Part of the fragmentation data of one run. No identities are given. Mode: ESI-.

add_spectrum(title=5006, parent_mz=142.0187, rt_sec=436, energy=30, mass_to_charge=[77.0018,87.0981,91.0590,101.8505,115.1481,121.9385,132.9534], height=[79.54,90.00,98.43,76.50,75.08,100.00,65.53])

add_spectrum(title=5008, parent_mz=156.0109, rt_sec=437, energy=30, mass_to_charge=[78.9719,79.9795,92.0490,156.0109], height=[1.55,3.21,48.85,100.00])

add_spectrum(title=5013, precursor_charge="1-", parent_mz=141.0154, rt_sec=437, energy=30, mass_to_charge=[75.4627,95.0504,117.6537], height=[84.77,83.54,100.00])

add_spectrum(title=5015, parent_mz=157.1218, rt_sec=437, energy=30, mass_to_charge=[75.0071,89.0228,93.0526,96.0002,98.9374,113.9247,137.9963,157.1219], height=[14.61,5.04,9.84,2.88,20.26,80.86,2.85,100.00])

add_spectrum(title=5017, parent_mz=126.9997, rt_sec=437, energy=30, mass_to_charge=[73.9929,82.0328,91.8415,106.2859,109.2806,112.2569,115.7887], height=[96.84,96.12,98.71,96.20,98.92,89.52,100.00])

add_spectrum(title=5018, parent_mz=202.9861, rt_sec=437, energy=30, mass_to_charge=[160.9755,174.9910,185.9526,202.9858], height=[43.24,100.00,5.03,35.21])

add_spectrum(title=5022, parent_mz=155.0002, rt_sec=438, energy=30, mass_to_charge=[72.9914,73.0276,73.6457,106.2521,133.5815], height=[100.00,23.09,15.21,21.16,15.82])

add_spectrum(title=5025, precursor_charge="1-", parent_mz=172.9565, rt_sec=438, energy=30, mass_to_charge=[76.9684,154.9160,154.9458,154.9836,172.9565], height=[1.92,1.16,100.00,1.05,19.40])

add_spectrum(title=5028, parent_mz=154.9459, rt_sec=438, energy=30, mass_to_charge=[72.9914,122.0270,154.9458], height=[9.14,1.85,100.00])

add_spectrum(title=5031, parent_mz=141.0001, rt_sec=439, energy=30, mass_to_charge=[82.7120,96.9646], height=[92.43,100.00])

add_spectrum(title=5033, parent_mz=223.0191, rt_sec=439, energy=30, mass_to_charge=[116.9709,131.9079,141.0153,141.0506], height=[4.36,3.55,100.00,4.32])

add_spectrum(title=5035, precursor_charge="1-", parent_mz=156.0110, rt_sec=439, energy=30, mass_to_charge=[73.9970,78.9717,79.9795,92.0490,117.0729,156.0110], height=[0.60,2.60,3.07,46.24,0.69,100.00])

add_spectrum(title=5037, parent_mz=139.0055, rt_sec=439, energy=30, mass_to_charge=[96.9585,98.9282,126.9604,139.0053], height=[100.00,4.32,4.33,31.69])

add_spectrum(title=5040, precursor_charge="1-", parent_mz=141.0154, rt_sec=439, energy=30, mass_to_charge=[99.7224,127.6231], height=[89.21,100.00])

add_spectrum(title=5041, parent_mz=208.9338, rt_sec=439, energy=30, mass_to_charge=[80.8928,89.9493,126.9998,128.1730,141.0148,172.1608], height=[7.45,8.14,100.00,8.59,9.38,7.56])

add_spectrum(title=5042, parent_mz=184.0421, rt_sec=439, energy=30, mass_to_charge=[76.9683,94.9789,166.0315,182.0274,184.0421], height=[6.95,2.85,9.98,2.22,100.00])

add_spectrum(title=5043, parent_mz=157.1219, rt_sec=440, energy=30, mass_to_charge=[75.0025,75.0068,89.0232,93.0526,96.9750,98.9375,113.9246,157.1218], height=[2.38,6.67,2.80,11.51,3.34,20.18,70.02,100.00])

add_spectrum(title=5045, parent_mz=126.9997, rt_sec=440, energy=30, mass_to_charge=[74.7405,92.8940], height=[100.00,93.21])

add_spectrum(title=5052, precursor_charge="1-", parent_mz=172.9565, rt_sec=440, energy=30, mass_to_charge=[76.9683,154.9458,172.9565], height=[2.19,100.00,20.25])

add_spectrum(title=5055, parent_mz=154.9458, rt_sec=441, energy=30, mass_to_charge=[72.9914,90.2216,92.5364,94.1711,154.9458], height=[6.69,1.19,1.08,1.11,100.00])

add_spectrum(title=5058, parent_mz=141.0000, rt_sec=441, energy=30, mass_to_charge=[93.7245,107.7579], height=[100.00,95.85])

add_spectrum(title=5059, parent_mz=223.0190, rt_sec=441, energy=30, mass_to_charge=[81.0730,99.0047,141.0153], height=[3.29,6.76,100.00])

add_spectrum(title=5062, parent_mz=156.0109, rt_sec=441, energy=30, mass_to_charge=[78.9715,79.9795,92.0490,156.0109], height=[1.64,2.95,45.09,100.00])

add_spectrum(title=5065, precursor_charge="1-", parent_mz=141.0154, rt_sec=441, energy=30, mass_to_charge=[83.4324,108.4589,114.7884], height=[97.07,94.87,100.00])

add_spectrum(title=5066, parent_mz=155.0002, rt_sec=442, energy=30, mass_to_charge=[72.9915,73.8867,97.1082], height=[100.00,23.99,21.76])

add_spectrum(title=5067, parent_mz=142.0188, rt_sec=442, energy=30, mass_to_charge=[82.2294], height=[100.00])

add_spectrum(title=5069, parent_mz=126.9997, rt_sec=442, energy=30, mass_to_charge=[91.5434], height=[100.00])

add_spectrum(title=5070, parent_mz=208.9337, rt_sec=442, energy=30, mass_to_charge=[78.9776,126.9996,141.0156,154.9458,172.9570], height=[9.12,100.00,18.97,13.95,11.68])

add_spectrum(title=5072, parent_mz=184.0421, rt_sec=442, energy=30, mass_to_charge=[76.9685,159.9413,166.0314,182.0250,184.0421], height=[3.98,1.96,10.02,2.44,100.00])

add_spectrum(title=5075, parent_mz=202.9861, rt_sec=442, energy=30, mass_to_charge=[132.9804,160.9754,174.9910,202.9858], height=[8.31,46.19,100.00,35.96])

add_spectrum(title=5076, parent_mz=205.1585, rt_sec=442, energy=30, mass_to_charge=[86.2009,103.0471,175.4330,205.1585], height=[1.64,1.83,1.60,100.00])

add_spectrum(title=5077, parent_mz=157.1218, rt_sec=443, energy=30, mass_to_charge=[75.0071,89.0227,93.0523,98.9376,113.0962,113.9246,157.1219], height=[11.29,4.70,11.22,21.28,3.72,80.37,100.00])

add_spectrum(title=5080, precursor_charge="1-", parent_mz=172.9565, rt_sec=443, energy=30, mass_to_charge=[76.9684,154.9149,154.9458,172.9564], height=[2.06,1.19,100.00,20.18])

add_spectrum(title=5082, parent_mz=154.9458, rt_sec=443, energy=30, mass_to_charge=[72.9915,148.4898,154.9459], height=[7.28,1.37,100.00])

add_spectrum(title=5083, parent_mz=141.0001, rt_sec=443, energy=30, mass_to_charge=[74.1453,108.4014,135.7346], height=[98.68,98.49,100.00])

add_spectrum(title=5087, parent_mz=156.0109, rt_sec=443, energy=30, mass_to_charge=[78.9717,79.9796,92.0490,156.0109], height=[1.59,2.80,44.17,100.00])

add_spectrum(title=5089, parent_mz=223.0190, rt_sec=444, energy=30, mass_to_charge=[70.0897,95.0542,96.9140,116.9698,141.0154], height=[2.85,3.00,3.00,3.86,100.00])

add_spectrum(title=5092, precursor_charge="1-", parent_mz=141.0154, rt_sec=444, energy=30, mass_to_charge=[73.7646,77.2952,119.3403], height=[82.96,98.10,100.00])

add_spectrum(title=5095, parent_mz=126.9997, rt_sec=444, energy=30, mass_to_charge=[70.9289,117.6301], height=[100.00,99.89])

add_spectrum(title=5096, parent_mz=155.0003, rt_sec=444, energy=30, mass_to_charge=[72.9913,102.9319,111.8972], height=[100.00,16.30,19.10])

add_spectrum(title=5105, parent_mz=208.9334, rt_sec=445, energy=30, mass_to_charge=[94.0887,107.9136,126.9996,141.0155,154.9460], height=[5.70,6.45,100.00,13.62,8.45])

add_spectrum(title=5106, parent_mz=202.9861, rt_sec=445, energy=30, mass_to_charge=[134.0604,160.8929,160.9753,174.9910,202.9859], height=[4.03,5.52,34.35,100.00,34.16])

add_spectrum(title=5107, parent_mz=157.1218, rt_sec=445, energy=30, mass_to_charge=[72.9432,72.9918,75.0073,89.0228,92.0489,93.0525,98.9374,113.9246,157.1219], height=[2.28,2.69,12.70,3.29,2.70,8.73,17.60,78.81,100.00])

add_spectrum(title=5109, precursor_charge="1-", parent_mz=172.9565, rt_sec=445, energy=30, mass_to_charge=[76.9683,154.9458,154.9764,172.9564], height=[2.24,100.00,1.58,19.90])

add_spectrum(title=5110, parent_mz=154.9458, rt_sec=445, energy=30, mass_to_charge=[72.9914,83.0012,105.7280,106.1986,154.9459], height=[6.95,1.54,1.36,1.69,100.00])

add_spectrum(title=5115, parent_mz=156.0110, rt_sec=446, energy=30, mass_to_charge=[78.9718,79.9796,92.0490,129.0301,139.0094,156.0110], height=[1.68,4.14,49.46,0.72,0.73,100.00])

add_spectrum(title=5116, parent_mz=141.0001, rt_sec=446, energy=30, mass_to_charge=[77.6068,84.5072,84.8116,85.2719,95.1298], height=[87.70,86.23,80.27,93.80,100.00])

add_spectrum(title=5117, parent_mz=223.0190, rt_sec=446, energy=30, mass_to_charge=[116.9714,141.0155,141.0516,198.8231,203.1613,203.1798], height=[3.22,100.00,3.52,2.53,2.75,2.94])

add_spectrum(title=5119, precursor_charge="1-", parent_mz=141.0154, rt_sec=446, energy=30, mass_to_charge=[72.9115,94.7228], height=[91.41,100.00])

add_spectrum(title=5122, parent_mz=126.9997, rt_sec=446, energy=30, mass_to_charge=[74.9018,100.4958], height=[93.48,100.00])

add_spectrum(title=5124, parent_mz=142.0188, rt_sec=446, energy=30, mass_to_charge=[85.1811,98.5595,109.0606,112.1205], height=[100.00,98.10,97.10,97.04])

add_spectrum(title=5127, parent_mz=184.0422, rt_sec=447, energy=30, mass_to_charge=[76.9683,94.9791,147.8444,166.0313,184.0421], height=[5.83,1.54,1.40,8.62,100.00])

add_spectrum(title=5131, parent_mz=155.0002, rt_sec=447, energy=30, mass_to_charge=[72.9914,94.7577,101.4546,134.9738], height=[100.00,19.14,17.14,22.77])

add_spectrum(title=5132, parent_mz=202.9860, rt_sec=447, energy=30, mass_to_charge=[132.9806,160.9756,161.1318,174.9911,202.9861], height=[7.30,52.49,4.95,100.00,38.16])

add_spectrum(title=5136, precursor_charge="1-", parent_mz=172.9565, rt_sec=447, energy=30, mass_to_charge=[76.9683,154.9458,154.9761,172.9564], height=[2.19,100.00,1.29,20.45])

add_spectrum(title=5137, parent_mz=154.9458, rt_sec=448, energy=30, mass_to_charge=[71.9543,72.9114,72.9914,103.0980,154.9458], height=[1.14,1.31,8.87,1.07,100.00])

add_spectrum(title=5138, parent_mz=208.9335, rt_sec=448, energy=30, mass_to_charge=[126.9996,141.0150,154.9462,172.9562,203.1808], height=[100.00,12.68,9.17,10.21,10.31])

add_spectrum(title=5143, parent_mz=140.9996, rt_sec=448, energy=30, mass_to_charge=[108.9699,124.9703,129.9218], height=[87.70,100.00,88.67])

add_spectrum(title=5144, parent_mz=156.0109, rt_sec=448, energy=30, mass_to_charge=[78.9717,79.9795,92.0490,156.0110], height=[1.62,1.86,49.02,100.00])

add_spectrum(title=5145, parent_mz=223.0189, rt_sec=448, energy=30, mass_to_charge=[99.0050,141.0154,196.1239], height=[4.38,100.00,2.77])

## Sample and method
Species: Homo sapiens
Instrument: Thermo Q Exactive Plus Orbitrap
Study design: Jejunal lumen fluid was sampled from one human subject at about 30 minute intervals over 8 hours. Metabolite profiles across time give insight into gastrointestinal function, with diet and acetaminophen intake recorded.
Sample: material: jejunum lumen supernatant; time: time point 2; method: CSH, negative mode; factor: Time point 2
Project: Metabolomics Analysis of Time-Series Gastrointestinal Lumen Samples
